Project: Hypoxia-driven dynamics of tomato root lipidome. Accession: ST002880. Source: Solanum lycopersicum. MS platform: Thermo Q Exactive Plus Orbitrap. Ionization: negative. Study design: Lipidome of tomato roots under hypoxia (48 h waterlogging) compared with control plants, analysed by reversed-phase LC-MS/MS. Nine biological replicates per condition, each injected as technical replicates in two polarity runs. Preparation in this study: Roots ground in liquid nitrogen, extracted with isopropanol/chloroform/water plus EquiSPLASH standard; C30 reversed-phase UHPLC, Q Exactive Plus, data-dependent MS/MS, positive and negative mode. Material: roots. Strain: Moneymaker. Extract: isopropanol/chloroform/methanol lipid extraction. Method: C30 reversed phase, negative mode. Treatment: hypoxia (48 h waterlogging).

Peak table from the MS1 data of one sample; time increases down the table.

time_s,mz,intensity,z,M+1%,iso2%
70,318.1920,1.6e5,-,-,-
70,349.2021,1.4e5,-,-,-
70,285.2072,1.3e5,-,-,-
70,337.2026,1.2e5,-,-,-
70,207.1020,1.2e5,-,-,-
70,351.0873,1.1e5,-,-,-
70,298.1741,1.1e5,-,-,-
70,191.1070,1.0e5,-,-,-
70,245.1757,9.8e4,-,-,-
70,315.2176,8.9e4,-,-,-
70,335.1867,8.7e4,-,-,-
70,256.1635,7.9e4,-,-,-
72,194.0815,4.7e5,-,-,-
72,201.1488,4.1e5,-,-,-
72,361.1328,4.1e5,-,-,-
72,224.0922,3.6e5,-,-,-
72,242.0821,3.0e5,-,-,-
72,211.1333,2.7e5,-,-,-
72,533.3154,2.7e5,-,-,-
72,418.0408,2.7e5,-,-,-
72,341.1606,2.4e5,-,-,-
72,313.2383,2.3e5,-,-,-
72,215.1647,2.0e5,-,-,-
72,367.0852,1.8e5,-,-,-
72,355.1763,1.7e5,-,-,-
72,271.1916,1.3e5,-,-,-
72,357.2284,1.2e5,-,-,-
72,295.1912,1.2e5,-,-,-
72,355.2126,1.1e5,-,-,-
72,381.2284,1.0e5,-,-,-
72,159.0392,9.3e4,-,-,-
72,144.9586,6.6e4,-,-,-
73,135.8935,4.0e5,-,-,-
73,172.8291,3.1e5,-,-,-
73,249.1493,2.6e5,-,-,-
73,321.8139,2.5e5,-,-,-
73,205.8390,2.1e5,-,-,-
73,132.8989,1.9e5,-,-,-
73,207.8361,1.9e5,-,-,-
73,239.1649,1.5e5,-,-,-
